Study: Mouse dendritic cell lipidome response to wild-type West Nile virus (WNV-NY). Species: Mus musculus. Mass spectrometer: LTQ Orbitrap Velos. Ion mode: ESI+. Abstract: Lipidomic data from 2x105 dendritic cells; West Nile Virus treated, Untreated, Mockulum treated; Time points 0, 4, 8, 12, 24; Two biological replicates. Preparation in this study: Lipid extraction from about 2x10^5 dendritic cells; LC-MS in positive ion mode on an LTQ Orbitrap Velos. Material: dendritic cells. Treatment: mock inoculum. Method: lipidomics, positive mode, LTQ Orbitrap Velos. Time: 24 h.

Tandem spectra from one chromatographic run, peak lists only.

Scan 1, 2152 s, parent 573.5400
MAJOR, over 25%: 440.419,555.429,556.470
MINOR, up to 25%: 197.179,279.224,294.177,425.406,426.413,461.499,475.510,517.284,529.391,538.600,557.651

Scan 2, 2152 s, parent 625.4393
MAJOR, over 25%: 219.177,435.170,436.170,512.199
MINOR, up to 25%: 117.012,132.066,175.895,188.839,288.953,323.180,356.208,406.169,435.769,621.306

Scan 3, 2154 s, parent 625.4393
MAJOR, over 25%: 219.191,311.327,407.257,418.236,419.251,568.488,569.359,607.429
MINOR, up to 25%: 343.981,363.186,369.226,436.215,579.616,608.352

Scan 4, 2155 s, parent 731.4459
MAJOR, over 25%: 714.423
MINOR, up to 25%: 619.364,658.403,675.472,686.438,709.799,713.564

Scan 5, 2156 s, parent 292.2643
MAJOR, over 25%: 232.156,274.309,275.272
MINOR, up to 25%: 125.093,141.073,170.087,207.009,233.098,236.298,247.870,250.178,256.169,257.265,290.234

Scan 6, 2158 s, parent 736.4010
MAJOR, over 25%: 546.263,736.401
MINOR, up to 25%: 213.127,356.126

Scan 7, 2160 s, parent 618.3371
MAJOR, over 25%: 336.185,369.192,555.469,561.320,562.283,599.790,600.663
MINOR, up to 25%: 314.083,337.258,400.194,441.851,560.446,563.421,583.238

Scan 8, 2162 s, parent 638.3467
MAJOR, over 25%: 526.189,582.252
MINOR, up to 25%: 393.090,394.095,525.185,581.249

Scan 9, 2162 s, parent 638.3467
MAJOR, over 25%: 582.278
MINOR, up to 25%: 581.328,621.299

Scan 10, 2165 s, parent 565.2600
MAJOR, over 25%: 223.055,271.209,279.118,335.181,453.128,509.191,565.253
MINOR, up to 25%: 159.084,179.051,215.145,282.283,310.307,327.345,430.367

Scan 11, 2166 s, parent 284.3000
MAJOR, over 25%: 249.233,266.243,267.240
MINOR, up to 25%: 247.249,248.237

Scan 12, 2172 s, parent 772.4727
MAJOR, over 25%: 184.138,297.260,319.816,369.045,517.374,522.100,631.902,645.447,715.638,755.567
MINOR, up to 25%: 503.249,627.553,676.407,716.630

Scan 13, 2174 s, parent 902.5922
MAJOR, over 25%: 603.611
MINOR, up to 25%: 329.338,486.166,504.180,514.366,561.955,601.672,605.581,621.811,740.198,800.497,822.555,839.692,885.972

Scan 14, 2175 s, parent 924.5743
MAJOR, over 25%: 399.122,529.284,563.149,577.641,599.375,621.187,646.370,706.502,802.809,803.644,818.369,835.110,839.737,906.929

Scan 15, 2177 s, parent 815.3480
MAJOR, over 25%: 194.958
MINOR, up to 25%: 311.348,559.512,796.893,797.780,798.657

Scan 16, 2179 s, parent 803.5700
MAJOR, over 25%: 219.155,220.072,786.577
MINOR, up to 25%: 221.099,533.989,547.505,560.521,618.367,674.492,681.391,718.247,730.494,768.121,785.472

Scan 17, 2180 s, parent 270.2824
MAJOR, over 25%: 102.113,116.118,144.166,158.148,163.156,181.152,214.089,228.084,252.162,253.208
MINOR, up to 25%: 126.049,186.165,251.213

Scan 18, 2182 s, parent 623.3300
MAJOR, over 25%: 417.202,433.169,434.194,510.264,511.262,566.348,567.308
MINOR, up to 25%: 271.175,272.208,336.221,337.237,361.155,377.192,435.190

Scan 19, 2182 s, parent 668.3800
MAJOR, over 25%: 623.324
MINOR, up to 25%: 336.185,510.195,511.196,566.258,567.260,622.321

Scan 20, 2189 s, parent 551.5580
MAJOR, over 25%: 282.261,495.362,533.550
MINOR, up to 25%: 239.291,247.138,296.318,334.189,439.424,466.068,479.403,493.411,496.219,507.223,534.566

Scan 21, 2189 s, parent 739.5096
MAJOR, over 25%: 219.177,521.339,739.509
MINOR, up to 25%: 170.058,303.170,721.498

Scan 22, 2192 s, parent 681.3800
MAJOR, over 25%: 622.398,636.471,664.338
MINOR, up to 25%: 195.112,273.750,463.309,546.899,588.779,621.346,623.612,625.574,635.573,663.433,673.188

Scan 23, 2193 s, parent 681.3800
MAJOR, over 25%: 622.292,636.329
MINOR, up to 25%: 194.949,311.288,312.319,411.242,538.451,550.008,635.253,654.479,658.903,663.417,664.516,672.782

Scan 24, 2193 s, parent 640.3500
MAJOR, over 25%: 583.254,584.257
MINOR, up to 25%: 107.069,120.136,161.142,283.269,290.090,312.027,434.167,470.260,528.192,533.035,554.707,598.415

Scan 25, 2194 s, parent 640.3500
MAJOR, over 25%: 583.284,584.286,623.516
MINOR, up to 25%: 283.352,433.223,434.274,582.392,585.347,622.637

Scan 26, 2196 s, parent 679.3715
MAJOR, over 25%: 386.783,477.480,491.411,505.348,550.291,559.335,561.367,588.637,603.392,617.538,643.183,647.329,661.306,662.199

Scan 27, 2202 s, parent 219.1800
MAJOR, over 25%: 219.177
MINOR, up to 25%: 95.050,105.046,141.002,203.146

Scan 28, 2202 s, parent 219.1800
MAJOR, over 25%: 140.988,149.103,201.178,203.147
MINOR, up to 25%: 107.145,109.035,120.998,142.022,145.118,148.164,159.043,161.150,163.159,177.858

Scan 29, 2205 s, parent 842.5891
MAJOR, over 25%: 523.471,561.719,571.615,585.669,651.821,825.539
MINOR, up to 25%: 559.640,597.843,599.606,801.550,807.195,810.316,831.545,833.381

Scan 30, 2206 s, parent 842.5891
MAJOR, over 25%: 495.538,523.543,559.584,585.528,586.443,601.755,603.581,670.757,714.699,787.517,822.341,824.625,825.450,826.268

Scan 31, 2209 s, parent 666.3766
MAJOR, over 25%: 509.191,621.317
MINOR, up to 25%: 271.209,279.118,335.181,433.159,453.128,565.255

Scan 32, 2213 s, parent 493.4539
MAJOR, over 25%: 421.336,435.384
MINOR, up to 25%: 403.461,448.447,475.451

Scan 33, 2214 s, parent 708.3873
MAJOR, over 25%: 621.306,663.512,667.361
MINOR, up to 25%: 291.280,690.548

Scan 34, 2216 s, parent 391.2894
MAJOR, over 25%: 113.056,148.955,279.083,373.289
MINOR, up to 25%: 167.081,195.084,251.191,261.083,319.385,355.302,374.339

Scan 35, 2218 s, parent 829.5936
MAJOR, over 25%: 219.177
MINOR, up to 25%: 221.991,283.213,320.785,325.999,394.253,534.290,539.701,693.181,743.576,771.812

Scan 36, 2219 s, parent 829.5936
MAJOR, over 25%: 219.152,573.638
MINOR, up to 25%: 455.737,546.864,548.164,571.512,572.577,574.663,601.572,736.187,785.464,805.877,811.426,812.484

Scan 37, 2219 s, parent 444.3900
MAJOR, over 25%: 178.975,311.297,363.406,388.122,402.306
MINOR, up to 25%: 113.961,170.885,318.981

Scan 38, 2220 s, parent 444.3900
MAJOR, over 25%: 311.361,381.366,399.311,426.413,427.297,429.148
MINOR, up to 25%: 312.319,313.379,384.199,388.241,395.905,408.013,409.282,435.655

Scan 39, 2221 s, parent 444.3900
MAJOR, over 25%: 311.387,381.383,388.296,399.363,426.455,427.446,429.036
MINOR, up to 25%: 221.246,325.298,384.326,387.165,389.090,408.462,409.459

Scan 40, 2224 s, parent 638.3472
MAJOR, over 25%: 526.189,582.252
MINOR, up to 25%: 393.091,394.094,525.185,581.248

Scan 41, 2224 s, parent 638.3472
MAJOR, over 25%: 582.276
MINOR, up to 25%: 581.283,621.327

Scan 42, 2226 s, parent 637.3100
MAJOR, over 25%: 581.250,637.310
MINOR, up to 25%: 393.091,525.186

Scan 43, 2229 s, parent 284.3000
MAJOR, over 25%: 266.233,267.232
MINOR, up to 25%: 97.108,185.198,199.162,213.271,247.273

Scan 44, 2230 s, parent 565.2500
MAJOR, over 25%: 509.192
MINOR, up to 25%: 271.169,279.142,335.108,453.135

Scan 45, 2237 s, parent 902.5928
MAJOR, over 25%: 603.485,885.711
MINOR, up to 25%: 311.224,338.715,383.376,549.873,601.770,604.643,606.474,613.625,621.349,632.031,688.571,867.769

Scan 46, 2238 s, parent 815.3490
MAJOR, over 25%: 195.005
MINOR, up to 25%: 559.580,573.605,796.805,798.076

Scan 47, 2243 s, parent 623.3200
MAJOR, over 25%: 623.325
MINOR, up to 25%: 147.119,148.122,189.166,190.169,245.000,295.113,296.115,321.033,377.096,378.099,433.159,434.162,435.165

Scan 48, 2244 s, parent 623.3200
MAJOR, over 25%: 417.189,433.168,434.175,511.216,566.288,567.268,623.319
MINOR, up to 25%: 272.258,335.223,336.229,337.181,361.085,435.161,510.229

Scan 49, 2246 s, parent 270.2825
MAJOR, over 25%: 137.142,158.172,214.170,215.217,216.176,234.205,252.204,253.200,270.282
MINOR, up to 25%: 102.114,140.023,198.137,210.217,228.181

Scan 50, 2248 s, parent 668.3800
MAJOR, over 25%: 511.197,623.324
MINOR, up to 25%: 223.054,224.057,272.211,279.118,280.121,433.157,434.162,435.165,454.130,455.133,510.194,622.321

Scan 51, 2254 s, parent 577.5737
MAJOR, over 25%: 282.243,296.231,559.602,569.135
MINOR, up to 25%: 247.235,265.235,282.936,448.282,517.397,557.615,560.586

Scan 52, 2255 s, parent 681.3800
MAJOR, over 25%: 622.328
MINOR, up to 25%: 184.119,195.039,221.097,475.143,524.931,538.249,546.876,606.938,621.403,649.296,663.320,664.681,673.136

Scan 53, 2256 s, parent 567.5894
MAJOR, over 25%: 284.242,495.432,511.175,549.454,550.359
MINOR, up to 25%: 311.205,336.201,337.228,455.131,477.479,494.775,504.348,510.230,551.715

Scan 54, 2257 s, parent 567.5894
MAJOR, over 25%: 284.338,495.504,511.226,549.448,550.434
MINOR, up to 25%: 297.103,311.325,451.323,477.327,509.347,510.266,512.333,523.395,552.151

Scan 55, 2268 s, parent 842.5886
MAJOR, over 25%: 311.343,474.994,495.527,523.617,537.648,551.608,571.548,585.599,586.677,587.729,784.539,816.674,824.653,825.266

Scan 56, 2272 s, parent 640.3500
MAJOR, over 25%: 297.283,528.197,583.254,584.258
MINOR, up to 25%: 122.059,181.903,244.752,283.275,330.952,396.102,415.185,434.157,527.189,555.687

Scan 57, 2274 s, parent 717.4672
MAJOR, over 25%: 644.398,700.455
MINOR, up to 25%: 191.094,508.228,532.273,588.473,699.522

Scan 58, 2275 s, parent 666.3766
MAJOR, over 25%: 509.191,621.317
MINOR, up to 25%: 271.209,279.118,335.181,433.159,453.129,565.255

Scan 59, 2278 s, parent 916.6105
MAJOR, over 25%: 621.453,899.398
MINOR, up to 25%: 307.372,311.305,339.358,509.251,564.566,618.437,659.640,811.034,844.400,852.501,872.552,900.069

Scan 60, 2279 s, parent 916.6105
MAJOR, over 25%: 621.418,898.991,899.700
MINOR, up to 25%: 412.456,506.176,565.386,637.545,638.564,796.513,851.737,857.611,869.736,881.736,889.191

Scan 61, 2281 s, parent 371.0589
MAJOR, over 25%: 328.994,353.154,355.051
MINOR, up to 25%: 129.038,194.982,241.143,244.208,259.041,268.835,295.051,311.146,315.253,352.415

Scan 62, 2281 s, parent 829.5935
MAJOR, over 25%: 219.177
MINOR, up to 25%: 133.087,223.909,363.438,478.486

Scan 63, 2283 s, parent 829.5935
MAJOR, over 25%: 219.133,573.611,811.746
MINOR, up to 25%: 219.807,448.178,545.502,546.452,551.468,572.635,587.350,600.698,723.782,810.239,812.684

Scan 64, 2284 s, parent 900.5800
MAJOR, over 25%: 601.593,603.565,882.397,883.904
MINOR, up to 25%: 447.297,575.464,602.755,604.747,621.258,644.221,772.905,807.243,840.861,885.293

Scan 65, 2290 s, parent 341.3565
MAJOR, over 25%: 97.109,109.125,111.114,249.296,267.224,323.322,324.344,325.177
MINOR, up to 25%: 81.017,123.121,151.038,281.248,299.345,305.308

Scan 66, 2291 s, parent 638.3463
MAJOR, over 25%: 526.188,582.252
MINOR, up to 25%: 354.195,393.091,394.096,525.187,581.248

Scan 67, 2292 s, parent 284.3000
MAJOR, over 25%: 248.191,249.233,266.221,267.225
MINOR, up to 25%: 136.175,171.204,178.202,199.221,213.099,247.187

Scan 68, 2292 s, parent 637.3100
MAJOR, over 25%: 393.091,525.185,581.249
MINOR, up to 25%: 337.027,353.191,469.123,637.303

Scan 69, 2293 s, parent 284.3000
MAJOR, over 25%: 249.302,266.280,267.264
MINOR, up to 25%: 168.168,228.276

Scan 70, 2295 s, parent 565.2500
MAJOR, over 25%: 509.222
MINOR, up to 25%: 215.248,241.171,271.155,279.068,335.162,453.181,509.957

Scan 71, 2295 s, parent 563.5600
MAJOR, over 25%: 117.011
MINOR, up to 25%: 533.168

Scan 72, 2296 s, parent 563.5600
MAJOR, over 25%: 282.184,533.194
MINOR, up to 25%: 265.262,417.186,507.237,534.195,545.437,546.702

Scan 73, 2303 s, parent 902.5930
MAJOR, over 25%: 311.312,603.567,885.194,885.863
MINOR, up to 25%: 309.118,601.685,604.768,605.525,621.320,623.126,744.591,801.533,867.595,886.607

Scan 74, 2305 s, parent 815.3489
MAJOR, over 25%: 116.969,195.038
MINOR, up to 25%: 133.087,184.076,311.299

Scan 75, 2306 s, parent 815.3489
MAJOR, over 25%: 195.000,797.683
MINOR, up to 25%: 559.647,573.520,798.684

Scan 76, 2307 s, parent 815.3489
MAJOR, over 25%: 194.960
MINOR, up to 25%: 558.487,559.687,573.493,779.446,797.710,798.621

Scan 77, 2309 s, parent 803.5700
MAJOR, over 25%: 219.189,220.062,221.141,768.624,786.598
MINOR, up to 25%: 203.166,204.096,545.221,560.681,718.336,729.429,735.208,785.271,785.996

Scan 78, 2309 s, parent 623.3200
MAJOR, over 25%: 623.325
MINOR, up to 25%: 147.119,148.122,189.166,245.001,295.114,296.117,321.032,377.095,378.099,433.159,434.162,435.165

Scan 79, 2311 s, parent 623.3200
MAJOR, over 25%: 417.172,433.158,434.170,511.189,566.313,567.264,623.317
MINOR, up to 25%: 271.170,336.133,337.271,361.094,377.113,435.172,510.200

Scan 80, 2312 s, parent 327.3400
MAJOR, over 25%: 250.964,253.289,271.319
MINOR, up to 25%: 81.049,83.092,109.112,111.022,123.105,136.994,175.050,251.986,309.289,310.315

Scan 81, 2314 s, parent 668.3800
MAJOR, over 25%: 511.197,623.324
MINOR, up to 25%: 223.054,224.058,279.117,280.121,281.123,433.157,434.162,435.165,454.131,455.134,510.195,622.321

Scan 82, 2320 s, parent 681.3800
MAJOR, over 25%: 622.417
MINOR, up to 25%: 252.154,548.260,580.426,597.048,621.463,623.062,625.427,637.415,663.645,664.396,672.905

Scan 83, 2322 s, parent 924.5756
MAJOR, over 25%: 641.653,651.892,659.022,683.579,713.701,749.168,763.885,830.520,851.061,864.555,879.495,906.488,907.705
MINOR, up to 25%: 914.578

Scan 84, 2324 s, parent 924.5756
MAJOR, over 25%: 260.850,463.329,503.049,511.419,608.114,686.067,697.126,705.371,812.254,839.353,868.511,880.547,906.925,913.792

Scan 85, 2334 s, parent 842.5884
MAJOR, over 25%: 397.265,523.418,571.454,573.458,585.586,586.603,587.589,599.528,624.423,625.406,669.728,824.347,825.675,833.874

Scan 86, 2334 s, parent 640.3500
MAJOR, over 25%: 584.251
MINOR, up to 25%: 92.082,355.195,356.198,388.200,433.163,434.162,513.087,528.195,528.544,548.662,583.247,584.334,591.079

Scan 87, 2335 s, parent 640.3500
MAJOR, over 25%: 583.259,584.259,623.370
MINOR, up to 25%: 359.311,433.157,434.202,582.307,585.375,622.363

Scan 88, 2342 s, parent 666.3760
MAJOR, over 25%: 509.191,621.317
MINOR, up to 25%: 271.209,279.117,335.181,433.159,453.128,565.255

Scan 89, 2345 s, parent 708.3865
MAJOR, over 25%: 621.372,663.526,667.257
MINOR, up to 25%: 291.199,292.310,690.418,691.492

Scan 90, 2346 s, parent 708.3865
MAJOR, over 25%: 621.432,663.520,667.381
MINOR, up to 25%: 291.278,292.353,690.493

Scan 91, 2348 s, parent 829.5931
MAJOR, over 25%: 219.176
